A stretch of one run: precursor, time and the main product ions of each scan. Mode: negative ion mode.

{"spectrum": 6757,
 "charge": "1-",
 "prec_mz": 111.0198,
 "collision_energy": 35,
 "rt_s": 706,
 "moz": [61.0902, 85.8647, 89.0120, 111.0195],
 "ab": [50, 60, 54, 100]}

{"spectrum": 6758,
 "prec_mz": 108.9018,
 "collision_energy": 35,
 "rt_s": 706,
 "moz": [67.0298, 95.3930],
 "ab": [100, 90]}

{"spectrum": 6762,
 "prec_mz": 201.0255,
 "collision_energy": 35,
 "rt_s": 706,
 "moz": [59.0135, 79.0839, 96.0140, 122.0726, 167.8160, 171.8714, 198.9779],
 "ab": [100, 17, 18, 17, 18, 16, 15]}

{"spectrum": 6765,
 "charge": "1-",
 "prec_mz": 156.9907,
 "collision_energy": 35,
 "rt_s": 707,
 "moz": [59.0135],
 "ab": [100]}

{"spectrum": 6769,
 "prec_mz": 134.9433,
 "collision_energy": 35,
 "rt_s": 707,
 "moz": [59.0134, 75.9935, 93.0277, 99.9252],
 "ab": [100, 41, 47, 95]}

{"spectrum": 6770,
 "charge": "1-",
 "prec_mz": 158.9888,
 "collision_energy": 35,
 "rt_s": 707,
 "moz": [59.0135, 61.0176],
 "ab": [100, 5]}

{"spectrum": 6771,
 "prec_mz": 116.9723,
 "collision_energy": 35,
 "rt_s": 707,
 "moz": [51.6768, 52.5152, 53.3155, 59.0134, 59.9046, 60.2681, 84.7924, 87.7931, 89.1793, 99.9253],
 "ab": [24, 25, 23, 100, 25, 23, 23, 21, 21, 55]}

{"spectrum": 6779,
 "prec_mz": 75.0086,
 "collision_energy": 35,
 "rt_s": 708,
 "moz": [51.3007, 54.8441, 57.0789, 64.4847, 75.0082],
 "ab": [34, 34, 37, 37, 100]}

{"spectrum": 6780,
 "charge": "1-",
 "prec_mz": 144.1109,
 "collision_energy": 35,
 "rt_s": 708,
 "moz": [53.1010, 53.3983, 53.8959, 61.9878, 68.2959, 84.1521, 88.5861, 94.3932, 104.7205, 110.2990],
 "ab": [40, 32, 38, 100, 36, 33, 32, 34, 34, 36]}

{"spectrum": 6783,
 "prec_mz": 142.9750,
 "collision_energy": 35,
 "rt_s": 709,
 "moz": [59.0135, 80.9163],
 "ab": [100, 6]}

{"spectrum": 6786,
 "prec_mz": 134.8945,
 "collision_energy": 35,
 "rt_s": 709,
 "moz": [59.0134, 68.8788, 84.0916, 99.9251, 107.0358, 134.8941],
 "ab": [36, 19, 17, 50, 33, 100]}

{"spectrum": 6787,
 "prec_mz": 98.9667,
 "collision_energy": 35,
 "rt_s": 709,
 "moz": [59.0133, 60.9926, 68.0472, 91.0411],
 "ab": [61, 100, 21, 23]}

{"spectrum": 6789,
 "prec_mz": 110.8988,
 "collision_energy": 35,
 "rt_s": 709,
 "moz": [51.2398, 56.6046, 63.2793, 65.1298, 77.9442, 107.1832],
 "ab": [100, 79, 100, 77, 98, 95]}

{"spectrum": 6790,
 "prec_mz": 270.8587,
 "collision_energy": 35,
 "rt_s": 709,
 "moz": [59.0133, 83.1039, 94.8595, 132.9459, 191.8385, 192.1898, 204.0904],
 "ab": [100, 71, 80, 72, 76, 68, 72]}

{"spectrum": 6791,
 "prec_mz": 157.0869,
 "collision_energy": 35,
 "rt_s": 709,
 "moz": [59.0135],
 "ab": [100]}

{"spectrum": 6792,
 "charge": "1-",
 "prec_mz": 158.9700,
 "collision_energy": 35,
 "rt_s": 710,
 "moz": [59.0135, 61.0176],
 "ab": [100, 5]}

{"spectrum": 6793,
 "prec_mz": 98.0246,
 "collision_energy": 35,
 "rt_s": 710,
 "moz": [51.6650, 52.9430, 53.8440, 54.6374, 59.3116, 72.8712],
 "ab": [100, 78, 94, 82, 87, 92]}

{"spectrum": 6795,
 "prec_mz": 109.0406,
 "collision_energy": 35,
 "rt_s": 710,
 "moz": [63.5340, 72.8650, 78.9217, 83.8961, 100.2324, 104.0315, 106.5832],
 "ab": [97, 94, 97, 98, 100, 89, 86]}

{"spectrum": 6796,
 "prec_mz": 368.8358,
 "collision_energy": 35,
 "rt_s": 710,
 "moz": [59.0134, 132.9457, 153.0786, 184.9076, 210.9288],
 "ab": [100, 79, 49, 44, 55]}

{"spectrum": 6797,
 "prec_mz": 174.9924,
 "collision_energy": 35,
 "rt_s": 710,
 "moz": [54.4068, 59.0135, 62.7248, 68.7583, 78.9560, 90.1325, 120.4387, 126.2307, 149.9975, 153.7845],
 "ab": [18, 100, 21, 19, 19, 19, 18, 20, 25, 19]}

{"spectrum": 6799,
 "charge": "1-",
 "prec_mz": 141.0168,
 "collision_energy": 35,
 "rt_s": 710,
 "moz": [59.0135],
 "ab": [100]}

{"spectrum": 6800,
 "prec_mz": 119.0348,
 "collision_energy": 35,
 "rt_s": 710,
 "moz": [59.0135],
 "ab": [100]}

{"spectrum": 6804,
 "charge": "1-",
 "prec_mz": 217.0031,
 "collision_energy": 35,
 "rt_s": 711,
 "moz": [51.6579, 54.8625, 59.0135, 69.6590, 74.4040, 110.3115, 116.3632, 164.4931, 174.9921, 204.6062],
 "ab": [6, 6, 100, 6, 7, 6, 7, 8, 29, 6]}

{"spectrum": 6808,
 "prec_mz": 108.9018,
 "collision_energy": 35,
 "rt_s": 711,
 "moz": [58.1299, 64.4471, 65.0141, 66.2006, 67.0297, 68.8115, 70.6226],
 "ab": [81, 83, 99, 77, 96, 100, 100]}

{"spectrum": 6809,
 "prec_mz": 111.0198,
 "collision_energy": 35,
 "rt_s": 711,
 "moz": [51.2435, 52.6402, 53.7376, 55.6735, 62.4461, 68.5071, 72.1934, 79.3544, 86.5310, 86.7500],
 "ab": [85, 100, 94, 85, 90, 88, 88, 93, 86, 88]}

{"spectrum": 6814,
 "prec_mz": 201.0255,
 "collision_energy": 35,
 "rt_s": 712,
 "moz": [54.0797, 56.9809, 59.0135, 59.9382, 102.0143, 149.9822, 149.9884, 150.0071],
 "ab": [12, 13, 100, 14, 15, 17, 15, 21]}

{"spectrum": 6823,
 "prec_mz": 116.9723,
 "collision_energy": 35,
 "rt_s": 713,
 "moz": [59.0135, 60.5154, 60.5695, 82.5330, 99.9254],
 "ab": [100, 24, 20, 21, 46]}

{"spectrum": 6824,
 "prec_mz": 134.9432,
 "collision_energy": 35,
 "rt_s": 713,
 "moz": [55.0788, 59.0134, 99.9252, 107.0359],
 "ab": [34, 100, 64, 41]}

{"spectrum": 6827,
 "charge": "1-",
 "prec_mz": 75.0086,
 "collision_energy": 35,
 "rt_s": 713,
 "moz": [68.3683, 70.4870, 75.0082],
 "ab": [26, 29, 100]}

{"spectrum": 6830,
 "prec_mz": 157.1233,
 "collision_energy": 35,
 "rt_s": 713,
 "moz": [59.0135],
 "ab": [100]}

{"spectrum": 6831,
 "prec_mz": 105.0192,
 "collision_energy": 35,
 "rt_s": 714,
 "moz": [59.0135],
 "ab": [100]}

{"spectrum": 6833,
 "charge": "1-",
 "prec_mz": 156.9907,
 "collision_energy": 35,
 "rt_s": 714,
 "moz": [59.0135],
 "ab": [100]}

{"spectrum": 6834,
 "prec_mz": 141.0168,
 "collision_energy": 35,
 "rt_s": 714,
 "moz": [59.0135],
 "ab": [100]}

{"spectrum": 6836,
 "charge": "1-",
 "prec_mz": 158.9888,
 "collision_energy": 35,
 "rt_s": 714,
 "moz": [59.0135],
 "ab": [100]}

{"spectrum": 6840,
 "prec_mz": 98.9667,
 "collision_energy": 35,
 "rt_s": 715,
 "moz": [50.3395, 59.0134, 60.9926, 63.3833, 66.5620, 78.9291],
 "ab": [25, 57, 100, 22, 28, 24]}

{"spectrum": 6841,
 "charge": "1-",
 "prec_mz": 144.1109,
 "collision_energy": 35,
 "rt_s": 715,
 "moz": [58.0581, 60.0168, 61.9879, 64.9701, 69.0049, 144.1110],
 "ab": [33, 39, 100, 30, 28, 31]}

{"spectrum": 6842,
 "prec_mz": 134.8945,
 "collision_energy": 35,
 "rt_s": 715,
 "moz": [59.0134, 87.0482, 98.9769, 99.9253, 110.9103, 115.9817, 134.8939],
 "ab": [35, 18, 16, 37, 21, 18, 100]}

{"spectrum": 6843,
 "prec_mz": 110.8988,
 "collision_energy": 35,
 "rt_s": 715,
 "moz": [52.0366, 56.4415, 57.4829, 60.1000, 60.7983, 69.1968, 104.7857],
 "ab": [89, 100, 81, 81, 93, 90, 90]}

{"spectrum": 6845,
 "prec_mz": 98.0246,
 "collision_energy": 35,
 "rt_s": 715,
 "moz": [54.9931, 63.0888, 68.5632, 68.8324, 69.3035],
 "ab": [83, 100, 84, 77, 89]}

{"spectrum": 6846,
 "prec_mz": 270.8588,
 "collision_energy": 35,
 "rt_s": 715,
 "moz": [59.0133, 146.8695, 171.1365, 235.9439, 243.1498],
 "ab": [100, 73, 72, 79, 72]}

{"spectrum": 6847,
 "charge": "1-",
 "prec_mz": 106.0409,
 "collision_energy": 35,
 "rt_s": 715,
 "moz": [51.0107, 52.9440, 59.0135, 60.0167, 65.0140, 106.0405],
 "ab": [11, 12, 100, 14, 18, 17]}

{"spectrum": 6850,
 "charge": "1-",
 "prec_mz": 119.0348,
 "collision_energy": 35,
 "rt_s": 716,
 "moz": [59.0135],
 "ab": [100]}

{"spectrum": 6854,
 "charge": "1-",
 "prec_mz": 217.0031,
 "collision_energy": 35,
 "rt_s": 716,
 "moz": [55.4129, 59.0135, 61.1059, 71.4575, 73.7135, 117.1750, 157.1233, 158.5400, 173.5546, 174.9920],
 "ab": [6, 100, 6, 7, 6, 6, 6, 6, 15, 22]}

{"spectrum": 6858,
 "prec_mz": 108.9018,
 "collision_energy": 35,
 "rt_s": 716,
 "moz": [58.0654, 67.0297, 76.9352, 103.0674],
 "ab": [48, 100, 52, 46]}

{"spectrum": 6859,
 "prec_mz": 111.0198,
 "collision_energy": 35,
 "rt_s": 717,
 "moz": [55.0577, 60.9194, 91.1289, 98.1195, 111.0194],
 "ab": [52, 48, 49, 49, 100]}

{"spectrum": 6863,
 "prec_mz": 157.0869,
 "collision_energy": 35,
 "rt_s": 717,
 "moz": [59.0135],
 "ab": [100]}

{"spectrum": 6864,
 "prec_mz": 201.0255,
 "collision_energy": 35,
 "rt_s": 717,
 "moz": [53.4172, 53.4836, 59.0135, 69.8075, 74.3740, 107.4081, 119.3838, 189.3693, 194.8084],
 "ab": [13, 13, 100, 14, 18, 14, 14, 17, 15]}

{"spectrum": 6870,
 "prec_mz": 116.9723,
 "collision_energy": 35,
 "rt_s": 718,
 "moz": [59.0134, 63.9016, 73.0291, 99.9253],
 "ab": [100, 28, 42, 57]}

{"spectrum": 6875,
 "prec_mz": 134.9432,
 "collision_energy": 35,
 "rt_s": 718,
 "moz": [50.9615, 59.0134, 59.0557, 90.9648, 99.9252, 107.0498, 118.9321],
 "ab": [59, 100, 73, 57, 89, 87, 64]}

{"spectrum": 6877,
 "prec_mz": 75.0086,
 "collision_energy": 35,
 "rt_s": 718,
 "moz": [52.1947, 57.2464, 60.5929, 62.0383, 64.5223, 64.8437, 67.8349, 68.2365, 70.6506, 75.0083],
 "ab": [53, 51, 51, 51, 60, 58, 52, 49, 58, 100]}

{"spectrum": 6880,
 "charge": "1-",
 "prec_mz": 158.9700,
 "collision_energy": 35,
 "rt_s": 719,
 "moz": [59.0135, 60.0167, 61.0176],
 "ab": [100, 4, 6]}

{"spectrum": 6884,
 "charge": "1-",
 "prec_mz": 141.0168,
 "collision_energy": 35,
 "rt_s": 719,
 "moz": [59.0135],
 "ab": [100]}

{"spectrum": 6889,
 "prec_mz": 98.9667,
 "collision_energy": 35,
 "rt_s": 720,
 "moz": [59.0134, 60.9927, 61.9789, 72.0874],
 "ab": [35, 100, 20, 21]}

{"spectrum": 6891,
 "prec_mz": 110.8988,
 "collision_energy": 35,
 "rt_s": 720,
 "moz": [57.9473, 59.4947, 60.6222, 62.3870, 69.5403, 81.1241, 84.2374, 93.0431, 104.2482],
 "ab": [75, 100, 88, 81, 84, 82, 96, 93, 84]}

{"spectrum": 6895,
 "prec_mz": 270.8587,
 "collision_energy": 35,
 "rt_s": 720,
 "moz": [56.8119, 59.0133, 84.1331, 103.6042, 107.8622, 141.2921, 186.5561, 215.3576, 244.7142, 245.3516],
 "ab": [50, 100, 56, 54, 45, 45, 51, 49, 41, 52]}

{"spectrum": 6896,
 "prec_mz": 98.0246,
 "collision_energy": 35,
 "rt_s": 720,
 "moz": [50.3294, 56.2394, 58.2416, 81.2305],
 "ab": [90, 89, 100, 97]}

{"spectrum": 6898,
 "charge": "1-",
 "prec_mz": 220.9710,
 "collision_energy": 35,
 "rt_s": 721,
 "moz": [59.0133, 148.0234, 166.9834, 206.1252],
 "ab": [100, 36, 39, 41]}

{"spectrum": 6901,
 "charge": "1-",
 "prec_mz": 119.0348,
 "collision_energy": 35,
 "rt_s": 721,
 "moz": [59.0135],
 "ab": [100]}

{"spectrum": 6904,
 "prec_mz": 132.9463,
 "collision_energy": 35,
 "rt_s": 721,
 "moz": [59.0134, 106.8490, 122.0726, 127.9379, 129.0880],
 "ab": [100, 14, 14, 15, 13]}

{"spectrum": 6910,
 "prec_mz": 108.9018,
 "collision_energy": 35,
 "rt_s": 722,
 "moz": [54.8117, 63.4325, 67.0296, 69.0858, 79.2490, 81.7321, 89.9695, 103.6414, 105.5716],
 "ab": [52, 69, 100, 63, 53, 52, 61, 55, 60]}

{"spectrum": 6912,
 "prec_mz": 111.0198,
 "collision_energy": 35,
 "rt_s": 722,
 "moz": [50.8680, 51.8686, 52.1845, 55.1647, 55.6557, 56.5489, 59.8551, 86.8842, 98.3261, 111.0194],
 "ab": [54, 57, 58, 58, 56, 51, 67, 65, 68, 100]}

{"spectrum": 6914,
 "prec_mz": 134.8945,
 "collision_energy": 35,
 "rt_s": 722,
 "moz": [59.0134, 82.9492, 84.8831, 90.9910, 93.9841, 97.8692, 99.9252, 117.8503, 134.8941],
 "ab": [33, 14, 16, 16, 17, 15, 39, 16, 100]}

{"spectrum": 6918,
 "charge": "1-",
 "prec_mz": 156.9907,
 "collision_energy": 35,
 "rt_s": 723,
 "moz": [59.0135],
 "ab": [100]}

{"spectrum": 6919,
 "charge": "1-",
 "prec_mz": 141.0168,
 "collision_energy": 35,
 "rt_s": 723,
 "moz": [59.0135],
 "ab": [100]}

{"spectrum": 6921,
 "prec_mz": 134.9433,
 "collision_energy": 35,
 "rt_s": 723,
 "moz": [54.0576, 59.0134, 98.0620, 99.9253, 107.0353],
 "ab": [50, 95, 58, 100, 78]}

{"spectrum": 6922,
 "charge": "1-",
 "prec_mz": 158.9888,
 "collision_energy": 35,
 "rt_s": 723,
 "moz": [59.0135, 61.0176],
 "ab": [100, 6]}

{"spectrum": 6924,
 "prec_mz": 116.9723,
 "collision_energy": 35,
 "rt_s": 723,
 "moz": [59.0134, 59.0485, 73.0290, 99.9254],
 "ab": [100, 28, 37, 51]}

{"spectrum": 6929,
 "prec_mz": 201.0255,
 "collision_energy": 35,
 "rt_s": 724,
 "moz": [53.0625, 59.0135, 65.0813, 173.8897, 184.8459],
 "ab": [15, 100, 17, 17, 16]}

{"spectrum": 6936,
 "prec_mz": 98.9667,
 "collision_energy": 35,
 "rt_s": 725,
 "moz": [50.6482, 52.3849, 59.0134, 60.9926, 74.8962, 94.8400],
 "ab": [26, 25, 36, 100, 28, 30]}

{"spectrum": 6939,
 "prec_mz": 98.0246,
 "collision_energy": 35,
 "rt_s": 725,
 "moz": [58.7022, 73.1965, 76.7619, 78.9586, 82.9987, 85.7285, 93.3075, 98.0245],
 "ab": [89, 90, 93, 90, 100, 100, 94, 98]}

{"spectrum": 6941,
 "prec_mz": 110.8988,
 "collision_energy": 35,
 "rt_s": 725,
 "moz": [51.7600, 52.1028, 52.2263, 58.8610, 59.9577, 69.7840, 82.8972],
 "ab": [100, 84, 82, 99, 88, 91, 87]}

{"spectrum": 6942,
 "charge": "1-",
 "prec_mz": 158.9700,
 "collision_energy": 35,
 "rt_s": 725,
 "moz": [59.0135],
 "ab": [100]}

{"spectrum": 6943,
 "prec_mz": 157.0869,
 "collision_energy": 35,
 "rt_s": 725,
 "moz": [59.0135],
 "ab": [100]}

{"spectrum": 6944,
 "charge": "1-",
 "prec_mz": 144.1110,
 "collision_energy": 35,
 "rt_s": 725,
 "moz": [61.9880, 75.0426, 110.0679, 144.1105],
 "ab": [99, 50, 57, 100]}

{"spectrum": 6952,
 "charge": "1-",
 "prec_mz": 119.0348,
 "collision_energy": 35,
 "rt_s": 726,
 "moz": [59.0135],
 "ab": [100]}

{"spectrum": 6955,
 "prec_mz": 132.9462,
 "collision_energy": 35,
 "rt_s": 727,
 "moz": [59.0135, 68.9794, 71.0132, 115.0033],
 "ab": [100, 13, 17, 21]}

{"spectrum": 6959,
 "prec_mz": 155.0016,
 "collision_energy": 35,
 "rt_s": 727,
 "moz": [59.0135],
 "ab": [100]}

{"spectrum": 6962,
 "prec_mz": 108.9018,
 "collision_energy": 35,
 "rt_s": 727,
 "moz": [67.0298, 69.2917, 90.4021, 100.9981, 107.2848],
 "ab": [100, 77, 70, 76, 75]}

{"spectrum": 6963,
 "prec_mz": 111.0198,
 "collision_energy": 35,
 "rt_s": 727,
 "moz": [50.3233, 52.4466, 54.5556, 61.4418, 62.0745, 67.7307, 68.1909, 86.1808, 88.6756, 111.0195],
 "ab": [52, 52, 52, 47, 46, 55, 51, 49, 50, 100]}

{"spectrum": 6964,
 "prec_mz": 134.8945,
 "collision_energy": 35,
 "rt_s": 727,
 "moz": [57.0137, 59.0134, 99.9252, 130.0306, 134.8942],
 "ab": [19, 65, 36, 19, 100]}

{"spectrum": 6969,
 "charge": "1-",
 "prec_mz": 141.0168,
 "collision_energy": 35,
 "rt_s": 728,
 "moz": [59.0135],
 "ab": [100]}

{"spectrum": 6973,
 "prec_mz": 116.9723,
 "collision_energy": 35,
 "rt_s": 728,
 "moz": [59.0133, 73.0290, 75.0082, 99.9252],
 "ab": [100, 36, 32, 81]}

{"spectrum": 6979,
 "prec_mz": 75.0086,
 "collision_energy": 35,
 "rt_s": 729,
 "moz": [55.5584, 75.0083],
 "ab": [38, 100]}

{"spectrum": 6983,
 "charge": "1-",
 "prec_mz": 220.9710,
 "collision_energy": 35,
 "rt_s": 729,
 "moz": [59.0134, 100.0832, 168.1804, 195.0542],
 "ab": [100, 31, 38, 39]}

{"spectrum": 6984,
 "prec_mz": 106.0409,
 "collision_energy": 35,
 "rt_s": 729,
 "moz": [59.0135, 60.0167, 65.0140, 75.0300, 76.9527, 81.0773, 106.0408],
 "ab": [100, 20, 24, 9, 10, 11, 11]}

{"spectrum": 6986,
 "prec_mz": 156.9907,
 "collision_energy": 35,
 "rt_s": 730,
 "moz": [59.0135],
 "ab": [100]}

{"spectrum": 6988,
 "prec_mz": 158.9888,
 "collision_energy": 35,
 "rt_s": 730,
 "moz": [59.0135],
 "ab": [100]}

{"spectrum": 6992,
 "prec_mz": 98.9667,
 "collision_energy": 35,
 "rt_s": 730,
 "moz": [59.0134, 60.9926, 69.2723, 79.1878, 81.6359],
 "ab": [37, 100, 34, 27, 26]}

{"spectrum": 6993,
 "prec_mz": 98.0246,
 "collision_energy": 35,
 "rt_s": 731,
 "moz": [53.4279, 55.1422, 57.0230, 58.1048, 58.8697, 60.2541, 62.9125, 76.1657, 83.5382, 87.1281],
 "ab": [84, 79, 92, 100, 87, 83, 94, 83, 87, 79]}

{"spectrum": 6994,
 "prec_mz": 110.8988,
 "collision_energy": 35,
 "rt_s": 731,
 "moz": [50.3211, 56.7395, 62.2528, 63.5289, 65.4040, 66.2376, 72.8398, 74.6959, 94.7970, 102.1366],
 "ab": [73, 90, 86, 81, 76, 82, 76, 100, 84, 77]}

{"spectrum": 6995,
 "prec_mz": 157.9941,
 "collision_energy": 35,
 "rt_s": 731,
 "moz": [59.0135, 60.0169],
 "ab": [100, 32]}

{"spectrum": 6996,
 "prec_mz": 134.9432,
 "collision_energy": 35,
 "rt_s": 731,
 "moz": [59.0134, 99.9252, 107.0356],
 "ab": [100, 47, 33]}

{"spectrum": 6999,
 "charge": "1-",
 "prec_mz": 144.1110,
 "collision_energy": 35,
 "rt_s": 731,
 "moz": [61.9879, 113.1481, 123.1071, 127.9115],
 "ab": [100, 35, 34, 33]}

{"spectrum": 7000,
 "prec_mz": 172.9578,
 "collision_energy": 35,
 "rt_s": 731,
 "moz": [59.0134, 66.0246, 80.8862, 110.9635, 134.1161, 151.0976, 154.9469],
 "ab": [43, 36, 36, 39, 37, 40, 100]}

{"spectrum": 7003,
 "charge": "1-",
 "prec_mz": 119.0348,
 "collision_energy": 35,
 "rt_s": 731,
 "moz": [59.0135],
 "ab": [100]}

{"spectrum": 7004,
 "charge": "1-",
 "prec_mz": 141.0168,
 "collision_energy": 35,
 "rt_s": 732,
 "moz": [59.0135],
 "ab": [100]}

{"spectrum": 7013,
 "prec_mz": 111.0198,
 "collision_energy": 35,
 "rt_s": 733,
 "moz": [54.5688, 83.0213, 111.0195],
 "ab": [50, 54, 100]}

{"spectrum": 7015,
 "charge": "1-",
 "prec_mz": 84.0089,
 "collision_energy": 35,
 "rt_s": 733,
 "moz": [55.6873, 57.4489, 66.7978, 66.9423, 67.0153],
 "ab": [76, 79, 88, 90, 100]}

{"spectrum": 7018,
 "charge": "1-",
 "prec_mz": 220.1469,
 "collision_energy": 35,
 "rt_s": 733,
 "moz": [59.0134, 78.9184, 145.9391, 148.0527, 149.9823, 150.0072, 174.7948, 201.1343, 205.1238, 220.1463],
 "ab": [46, 27, 29, 27, 25, 34, 26, 24, 26, 100]}

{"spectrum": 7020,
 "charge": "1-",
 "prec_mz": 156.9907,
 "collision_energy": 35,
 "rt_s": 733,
 "moz": [59.0135],
 "ab": [100]}

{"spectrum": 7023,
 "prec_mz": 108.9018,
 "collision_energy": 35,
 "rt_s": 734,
 "moz": [55.0854, 67.0297, 72.8836, 85.1127, 97.1092],
 "ab": [54, 100, 47, 42, 57]}

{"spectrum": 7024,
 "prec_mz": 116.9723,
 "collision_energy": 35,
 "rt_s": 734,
 "moz": [59.0133, 66.0117, 73.0289, 75.0082, 86.9371, 99.9252],
 "ab": [100, 29, 48, 31, 29, 51]}

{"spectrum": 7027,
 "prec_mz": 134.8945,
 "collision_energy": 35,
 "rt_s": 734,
 "moz": [59.0135, 99.9253, 100.1096, 131.8220, 134.8938],
 "ab": [54, 35, 22, 22, 100]}

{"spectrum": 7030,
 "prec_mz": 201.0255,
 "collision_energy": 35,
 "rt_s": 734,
 "moz": [59.0135, 91.1068, 121.0551, 135.8273, 149.9587],
 "ab": [100, 15, 16, 15, 15]}

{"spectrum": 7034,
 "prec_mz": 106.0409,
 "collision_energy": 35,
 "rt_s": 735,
 "moz": [59.0135, 60.0167, 65.0140, 98.0424],
 "ab": [100, 14, 11, 7]}

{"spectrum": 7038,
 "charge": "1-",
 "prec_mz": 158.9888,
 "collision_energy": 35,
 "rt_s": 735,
 "moz": [59.0135, 61.0176],
 "ab": [100, 8]}

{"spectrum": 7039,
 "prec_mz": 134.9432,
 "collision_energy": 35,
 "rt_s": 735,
 "moz": [59.0134, 63.0389, 76.9990, 99.9255, 129.1658, 132.8282],
 "ab": [100, 42, 35, 47, 40, 41]}

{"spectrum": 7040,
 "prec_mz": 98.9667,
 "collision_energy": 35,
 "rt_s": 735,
 "moz": [53.9457, 59.0134, 60.9926, 68.9945],
 "ab": [24, 46, 100, 25]}

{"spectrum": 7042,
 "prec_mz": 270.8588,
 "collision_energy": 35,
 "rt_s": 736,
 "moz": [59.0134, 111.1404, 127.8713, 147.1027, 149.0603],
 "ab": [100, 91, 93, 89, 79]}

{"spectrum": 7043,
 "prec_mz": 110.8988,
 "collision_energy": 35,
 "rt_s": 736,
 "moz": [56.1502, 59.8670, 66.2680, 92.4395, 94.5951],
 "ab": [100, 90, 89, 91, 87]}

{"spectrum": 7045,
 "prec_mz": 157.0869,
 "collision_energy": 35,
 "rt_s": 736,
 "moz": [59.0135],
 "ab": [100]}

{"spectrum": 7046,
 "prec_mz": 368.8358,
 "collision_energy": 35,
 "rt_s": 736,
 "moz": [56.5058, 70.1122, 70.1720, 70.4629, 70.4712, 73.1357, 75.6831, 116.9719, 126.6035, 140.5706],
 "ab": [77, 87, 80, 85, 80, 95, 78, 100, 85, 88]}

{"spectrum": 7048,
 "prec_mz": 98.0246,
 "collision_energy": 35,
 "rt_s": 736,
 "moz": [58.0122, 60.0895, 63.9818, 65.9323, 98.0243],
 "ab": [55, 47, 48, 52, 100]}

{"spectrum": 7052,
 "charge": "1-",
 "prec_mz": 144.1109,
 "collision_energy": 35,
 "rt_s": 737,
 "moz": [60.3827, 61.9879, 74.0181, 81.1079, 107.5885, 111.7544],
 "ab": [67, 100, 55, 57, 57, 62]}

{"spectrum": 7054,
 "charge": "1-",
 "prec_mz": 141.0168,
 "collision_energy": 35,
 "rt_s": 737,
 "moz": [59.0135],
 "ab": [100]}

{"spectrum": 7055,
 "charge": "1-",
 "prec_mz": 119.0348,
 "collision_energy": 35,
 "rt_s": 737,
 "moz": [59.0135],
 "ab": [100]}

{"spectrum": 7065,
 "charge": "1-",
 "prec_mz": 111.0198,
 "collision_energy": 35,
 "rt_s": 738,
 "moz": [53.1360, 55.2238, 68.8177, 77.2502, 82.1869, 94.0080, 111.0195],
 "ab": [37, 39, 47, 50, 37, 40, 100]}

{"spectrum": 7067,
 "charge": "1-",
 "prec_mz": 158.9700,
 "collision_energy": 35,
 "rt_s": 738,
 "moz": [59.0135, 61.0176],
 "ab": [100, 6]}

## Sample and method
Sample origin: Vibrio cholerae
Instrument: Thermo Fusion Orbitrap
Study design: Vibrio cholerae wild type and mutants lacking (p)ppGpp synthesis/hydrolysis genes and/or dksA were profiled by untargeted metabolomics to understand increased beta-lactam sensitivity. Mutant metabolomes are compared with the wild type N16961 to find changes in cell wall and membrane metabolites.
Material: bacterial cells
Strain: N16961 background
Method: hilic neg
Genotype: wild type
Run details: sample source: Bacterial origin
Data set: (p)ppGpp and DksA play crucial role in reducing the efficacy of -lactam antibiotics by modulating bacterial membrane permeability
